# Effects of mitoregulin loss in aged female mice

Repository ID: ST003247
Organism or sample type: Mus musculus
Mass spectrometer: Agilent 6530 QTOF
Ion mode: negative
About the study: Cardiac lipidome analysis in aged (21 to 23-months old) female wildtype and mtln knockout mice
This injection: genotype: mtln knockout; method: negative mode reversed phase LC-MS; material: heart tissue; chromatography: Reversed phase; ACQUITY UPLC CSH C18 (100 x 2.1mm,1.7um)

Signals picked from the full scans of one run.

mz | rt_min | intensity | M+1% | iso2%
443.2 | 8.95 | 7.0e2 | - | -
764.5 | 8.95 | 6.5e2 | 48 | -
636.6 | 8.97 | 2.6e4 | 37 | 7
718.5 | 8.97 | 1.4e4 | 38 | 9
653.5 | 8.97 | 3.0e3 | 47 | 12
794.6 | 8.97 | 1.4e3 | 55 | -
704.5 | 8.98 | 7.0e2 | 55 | -
770.6 | 8.99 | 1.7e3 | 51 | -
703.5 | 8.99 | 1.3e3 | 63 | -
817.6 | 9.00 | 2.2e4 | 45 | 11
875.7 | 9.00 | 1.3e3 | 52 | 19
766.5 | 9.00 | 1.3e3 | - | -
849.7 | 9.01 | 5.6e2 | - | -
825.6 | 9.02 | 5.7e2 | - | -
846.6 | 9.07 | 2.1e3 | 52 | 14
688.6 | 9.10 | 8.4e2 | 54 | -
828.6 | 9.11 | 2.2e3 | 64 | -
802.6 | 9.13 | 5.2e4 | 47 | 13
843.7 | 9.13 | 5.8e3 | 58 | 14
609.6 | 9.14 | 3.3e5 | 37 | 6
691.5 | 9.14 | 6.2e4 | 32 | 6
626.5 | 9.14 | 8.1e3 | 36 | -
778.6 | 9.14 | 4.6e3 | 46 | -
601.5 | 9.14 | 1.8e3 | 42 | -
677.5 | 9.14 | 1.6e3 | 44 | -
599.5 | 9.15 | 4.8e3 | 38 | -
126.9 | 9.15 | 3.0e3 | - | -
870.6 | 9.15 | 7.3e2 | - | -
702.5 | 9.27 | 1.7e3 | 44 | -
624.6 | 9.29 | 4.8e3 | 42 | -
706.5 | 9.29 | 4.4e3 | 43 | 9
641.5 | 9.29 | 8.6e2 | 42 | -
614.5 | 9.30 | 7.0e2 | - | -
738.5 | 9.31 | 1.5e3 | 39 | -
656.6 | 9.33 | 1.3e3 | 44 | -
728.6 | 9.37 | 3.5e3 | 52 | -
925.7 | 9.38 | 8.0e2 | 62 | -
857.7 | 9.39 | 8.0e4 | 44 | 10
778.6 | 9.39 | 1.6e4 | 42 | 13
805.6 | 9.39 | 2.6e3 | - | -
732.5 | 9.40 | 1.4e3 | 47 | -
667.6 | 9.40 | 6.4e2 | 56 | -
650.6 | 9.42 | 7.5e3 | 41 | 11
831.7 | 9.43 | 1.3e5 | 45 | 9
730.5 | 9.43 | 7.9e2 | - | -
1644.3 | 9.43 | 6.5e2 | 115 | -
1618.3 | 9.43 | 6.4e2 | 102 | -
640.5 | 9.43 | 5.9e2 | - | -
899.6 | 9.44 | 1.2e3 | 51 | -
860.6 | 9.47 | 4.0e3 | 50 | 16
781.6 | 9.51 | 7.8e2 | - | -
585.3 | 9.55 | 2.7e3 | 49 | -
754.6 | 9.55 | 2.5e3 | 49 | -
689.5 | 9.61 | 6.3e2 | 44 | -
687.5 | 9.66 | 9.6e2 | 42 | -
756.6 | 9.66 | 6.2e2 | - | -
854.7 | 9.71 | 1.1e3 | 58 | -
638.6 | 9.72 | 5.7e4 | 35 | 7
628.5 | 9.72 | 4.3e3 | 39 | -
630.5 | 9.72 | 1.6e3 | 34 | -
720.5 | 9.74 | 3.6e4 | 35 | 7
655.6 | 9.74 | 4.6e3 | 42 | -
706.6 | 9.74 | 1.2e3 | - | -
828.7 | 9.75 | 2.0e3 | 56 | -
834.7 | 9.75 | 6.1e2 | - | -
622.6 | 9.75 | 5.7e2 | - | -
910.6 | 9.76 | 5.6e2 | - | -
772.5 | 9.78 | 9.3e3 | 40 | -
707.6 | 9.79 | 1.4e3 | 57 | -
871.7 | 9.79 | 7.0e2 | - | -
680.6 | 9.81 | 1.3e3 | - | -
527.4 | 9.82 | 5.3e4 | 32 | 5
690.6 | 9.82 | 1.9e4 | 42 | 10
682.6 | 9.82 | 1.5e3 | 30 | -
913.7 | 9.84 | 8.5e2 | - | -
664.6 | 9.85 | 5.4e4 | 39 | 7
845.7 | 9.85 | 3.4e4 | 45 | 11
681.6 | 9.85 | 2.7e3 | - | -
732.6 | 9.85 | 7.3e2 | 51 | -
746.5 | 9.88 | 1.2e4 | 40 | 11
627.6 | 10.01 | 2.1e3 | 48 | -
637.6 | 10.02 | 5.4e4 | 34 | 7
654.6 | 10.02 | 3.4e3 | - | -
629.6 | 10.02 | 9.9e2 | 54 | -
705.6 | 10.02 | 7.9e2 | 51 | -
719.5 | 10.03 | 4.0e4 | 36 | 7
792.5 | 10.09 | 1.7e3 | 39 | -
710.6 | 10.09 | 9.8e2 | 43 | -
730.6 | 10.10 | 7.0e2 | 52 | -
734.5 | 10.15 | 1.3e4 | 38 | 9
652.6 | 10.15 | 1.1e4 | 43 | -
642.6 | 10.15 | 1.3e3 | 43 | -
756.6 | 10.15 | 6.0e2 | 52 | -
766.5 | 10.16 | 2.3e3 | 51 | 12
669.6 | 10.16 | 1.4e3 | - | -
684.6 | 10.16 | 1.2e3 | 50 | -
842.7 | 10.16 | 7.8e2 | 66 | -
704.6 | 10.24 | 6.4e2 | 58 | -
859.7 | 10.27 | 4.6e4 | 47 | 11
678.6 | 10.27 | 2.6e4 | 41 | 8
695.6 | 10.27 | 2.1e3 | 53 | 13
927.7 | 10.27 | 1.1e3 | 51 | -
670.6 | 10.27 | 8.2e2 | 39 | -
760.5 | 10.28 | 9.9e3 | 41 | -
668.6 | 10.28 | 2.0e3 | - | -
746.6 | 10.30 | 6.2e2 | - | -
850.6 | 10.39 | 1.0e4 | 46 | -
790.5 | 10.39 | 9.2e3 | - | -
762.5 | 10.39 | 3.7e3 | 39 | -
746.5 | 10.39 | 2.5e3 | 70 | -
788.5 | 10.39 | 1.8e3 | 51 | -
766.5 | 10.39 | 1.7e3 | - | -
792.5 | 10.39 | 1.7e3 | - | -
772.5 | 10.39 | 1.4e3 | - | -
832.6 | 10.39 | 1.3e3 | - | -
831.6 | 10.39 | 1.3e3 | - | -
874.6 | 10.39 | 8.7e2 | - | -
856.6 | 10.39 | 8.2e2 | - | -
720.5 | 10.39 | 7.4e2 | 34 | -
888.7 | 10.39 | 7.3e2 | - | -
905.5 | 10.41 | 7.4e2 | 69 | -
907.5 | 10.41 | 5.9e2 | 67 | -
443.2 | 10.42 | 4.3e3 | 39 | 18
347.2 | 10.42 | 7.9e2 | - | -
301.2 | 10.42 | 6.4e2 | - | -
457.3 | 10.45 | 6.6e3 | 29 | 4
377.3 | 10.45 | 1.7e3 | 29 | 20
124.0 | 10.45 | 8.6e2 | - | -
312.1 | 10.45 | 7.3e2 | - | -
126.9 | 10.46 | 1.2e4 | - | -
726.6 | 10.47 | 8.3e2 | 45 | -
692.6 | 10.48 | 4.4e4 | - | -
833.4 | 10.48 | 3.2e3 | 68 | -
709.6 | 10.49 | 1.4e4 | 47 | 12
682.6 | 10.49 | 1.2e4 | - | -
698.6 | 10.49 | 1.2e3 | 46 | -
771.6 | 10.49 | 6.2e2 | 56 | -
774.5 | 10.51 | 1.1e5 | 39 | 8
780.5 | 10.51 | 1.8e3 | 43 | -
683.6 | 10.52 | 1.4e4 | 53 | 16
760.6 | 10.52 | 9.5e2 | 59 | -
874.6 | 10.52 | 8.0e2 | - | -
692.6 | 10.53 | 5.3e4 | 41 | 9
850.6 | 10.53 | 1.0e4 | 46 | 21
656.6 | 10.53 | 7.5e3 | 41 | -
854.6 | 10.53 | 4.1e3 | 51 | -
791.5 | 10.53 | 4.0e3 | - | -
658.6 | 10.53 | 2.8e3 | 35 | -
802.6 | 10.53 | 1.7e3 | 48 | -
830.6 | 10.53 | 1.7e3 | - | -
914.7 | 10.53 | 1.6e3 | 55 | -
778.6 | 10.53 | 1.1e3 | 48 | -
1007.7 | 10.53 | 7.3e2 | 68 | -
833.6 | 10.53 | 6.3e2 | - | -
800.6 | 10.53 | 6.1e2 | 66 | -
878.6 | 10.54 | 1.3e4 | 46 | 17
856.7 | 10.54 | 4.1e3 | 67 | 24
861.7 | 10.54 | 2.4e3 | 51 | 14
804.6 | 10.54 | 2.1e3 | 48 | 27
826.6 | 10.54 | 2.0e3 | 52 | -
828.6 | 10.54 | 9.7e2 | 40 | -
876.6 | 10.54 | 9.3e2 | 55 | -
834.6 | 10.54 | 7.3e2 | - | -
748.5 | 10.55 | 1.1e5 | 37 | 6
666.6 | 10.56 | 1.1e5 | 38 | 7
734.6 | 10.56 | 1.6e3 | 49 | -
873.7 | 10.66 | 1.3e3 | 59 | -
760.6 | 10.69 | 7.0e2 | 48 | -
777.5 | 10.80 | 1.4e3 | - | -
695.6 | 10.80 | 5.9e2 | - | -
750.5 | 10.84 | 2.6e3 | 43 | 12
668.6 | 10.85 | 8.8e2 | 49 | -
747.5 | 10.86 | 2.4e3 | - | -
665.6 | 10.86 | 7.7e2 | - | -
794.6 | 10.90 | 2.6e3 | 47 | 12
788.5 | 10.90 | 1.7e3 | 54 | -
712.6 | 10.92 | 8.9e2 | 51 | -
697.6 | 10.96 | 2.2e3 | 46 | 14
762.5 | 10.97 | 4.1e4 | 38 | 8
680.6 | 10.97 | 2.4e4 | 40 | 9
670.6 | 10.97 | 2.1e3 | 44 | -
672.6 | 10.97 | 8.3e2 | 44 | -
748.6 | 10.97 | 7.1e2 | - | -
1009.7 | 10.99 | 6.3e2 | 72 | -
706.6 | 11.07 | 7.2e2 | 48 | -
887.7 | 11.07 | 5.8e2 | 56 | -
764.5 | 11.23 | 1.0e3 | 47 | -
785.5 | 11.26 | 8.8e2 | 55 | -
703.6 | 11.28 | 6.4e2 | 49 | -
711.6 | 11.33 | 2.8e3 | 46 | 11
776.5 | 11.35 | 5.2e4 | 38 | 8
694.6 | 11.35 | 3.5e4 | 40 | 9
686.6 | 11.35 | 8.9e2 | 49 | -
762.6 | 11.35 | 7.5e2 | 40 | -
684.6 | 11.36 | 2.2e3 | 48 | -
843.6 | 11.58 | 1.1e3 | 58 | -
778.6 | 11.59 | 4.4e3 | 43 | 11
696.6 | 11.59 | 1.5e3 | 49 | -
1544.0 | 11.64 | 5.8e3 | 105 | -
772.0 | 11.64 | 1.4e3 | - | -
771.5 | 11.64 | 1.3e3 | - | -
1565.9 | 11.65 | 5.9e2 | 93 | -
794.6 | 11.70 | 1.2e3 | 58 | -
708.6 | 11.71 | 9.2e2 | 47 | -
1445.9 | 11.82 | 6.9e2 | 85 | -
1469.9 | 11.84 | 9.3e2 | 78 | -
1520.0 | 11.89 | 6.4e2 | - | -
1496.0 | 11.91 | 3.1e4 | 99 | -
747.5 | 11.91 | 5.2e3 | 47 | 5
748.0 | 11.91 | 5.1e3 | 18 | -
1517.9 | 11.93 | 9.2e2 | 102 | -
731.7 | 11.97 | 1.0e4 | 48 | 10
813.6 | 12.00 | 6.0e3 | 40 | 12
126.9 | 12.02 | 3.5e3 | - | -
1522.0 | 12.05 | 1.9e3 | 90 | -
1546.0 | 12.06 | 7.5e2 | 95 | -
804.6 | 12.07 | 2.4e3 | 45 | 16
722.7 | 12.08 | 6.8e2 | - | -
491.4 | 12.09 | 5.7e2 | - | -
585.3 | 12.10 | 6.9e2 | - | -
1421.9 | 12.13 | 1.5e3 | 96 | -
1472.0 | 12.14 | 1.3e3 | 98 | -
1448.0 | 12.21 | 5.4e4 | 88 | -
723.5 | 12.21 | 6.2e3 | 41 | 6
724.0 | 12.21 | 6.1e3 | 16 | -
1469.9 | 12.22 | 1.3e3 | 87 | -
736.5 | 12.32 | 8.7e2 | 51 | -
1474.0 | 12.34 | 4.7e3 | 89 | -
749.0 | 12.34 | 1.6e3 | - | -
737.0 | 12.34 | 7.9e2 | - | -
1498.0 | 12.35 | 9.2e3 | 89 | -
748.5 | 12.35 | 1.6e3 | 56 | -
1524.0 | 12.42 | 9.1e2 | 86 | -
1424.0 | 12.57 | 9.4e2 | 96 | -
725.0 | 12.61 | 2.0e3 | 22 | -
1450.0 | 12.63 | 2.4e4 | 90 | -
724.5 | 12.64 | 2.2e3 | 48 | -
1472.0 | 12.64 | 1.0e3 | 102 | -
1476.0 | 12.71 | 2.6e3 | 85 | -
1500.0 | 12.76 | 8.6e2 | 84 | -
1426.0 | 13.00 | 7.0e2 | 96 | -
1452.0 | 13.02 | 6.1e3 | 88 | -
726.0 | 13.03 | 7.5e2 | - | -
725.5 | 13.04 | 9.1e2 | 48 | -
1474.0 | 13.05 | 9.5e2 | 78 | -
1478.0 | 13.09 | 1.3e3 | 77 | -
276.8 | 13.28 | 6.6e2 | - | -
126.9 | 13.31 | 3.6e3 | - | -
211.9 | 13.32 | 8.6e2 | - | -
147.0 | 13.47 | 7.9e2 | - | -
181.1 | 13.53 | 1.5e3 | - | -
113.0 | 13.55 | 4.6e3 | - | -
179.1 | 13.57 | 7.2e2 | - | -
211.9 | 13.74 | 9.5e2 | - | -
276.8 | 13.75 | 7.7e2 | - | -
113.0 | 13.98 | 6.2e3 | - | -
181.1 | 13.98 | 1.6e3 | - | -
377.3 | 13.99 | 1.5e3 | 29 | 27
179.1 | 13.99 | 7.2e2 | - | -
249.0 | 13.99 | 6.4e2 | - | -
230.0 | 14.05 | 6.8e2 | - | -
194.9 | 14.18 | 5.7e2 | - | -
276.8 | 14.25 | 1.7e3 | - | -
1053.9 | 14.26 | 3.0e4 | 72 | 21
211.9 | 14.30 | 1.2e3 | - | -
181.0 | 14.33 | 8.3e2 | - | -
377.3 | 14.35 | 1.5e3 | 33 | -
113.0 | 14.38 | 4.9e3 | - | -
181.1 | 14.38 | 1.5e3 | - | -
179.1 | 14.39 | 6.9e2 | - | -
230.0 | 14.41 | 6.7e2 | - | -
1053.9 | 14.49 | 1.9e3 | 67 | 24
1053.9 | 14.67 | 6.2e2 | 81 | -
790.5 | 14.72 | 2.8e3 | 49 | -
788.5 | 14.72 | 7.1e2 | 53 | -
850.6 | 14.73 | 3.5e3 | 45 | -
762.5 | 14.73 | 1.2e3 | 46 | -
804.6 | 14.73 | 7.3e2 | - | -
774.5 | 14.73 | 6.9e2 | 58 | -
878.6 | 14.75 | 3.5e3 | 56 | 21
746.5 | 14.75 | 8.0e2 | 73 | -
854.6 | 14.76 | 1.2e3 | 53 | -
852.6 | 14.82 | 8.2e2 | - | -
826.6 | 14.85 | 8.6e2 | - | -
1122.0 | 14.89 | 6.0e2 | 80 | -
380.7 | 14.94 | 6.3e2 | - | -
131.0 | 14.98 | 1.0e3 | - | -
1190.1 | 14.99 | 4.5e3 | 95 | -
1258.1 | 15.09 | 1.4e4 | 103 | -
147.0 | 15.11 | 1.6e3 | - | -
1326.2 | 15.18 | 3.9e3 | 106 | -
444.6 | 15.18 | 8.7e2 | - | -
211.9 | 15.22 | 2.9e3 | - | -
276.8 | 15.30 | 4.1e3 | - | -
379.3 | 17.04 | 5.6e2 | - | -
341.9 | 17.41 | 9.9e2 | - | -
380.7 | 17.59 | 5.6e2 | - | -
113.0 | 17.67 | 6.8e3 | - | -
249.0 | 17.67 | 1.2e3 | - | -
316.9 | 17.67 | 7.0e2 | - | -
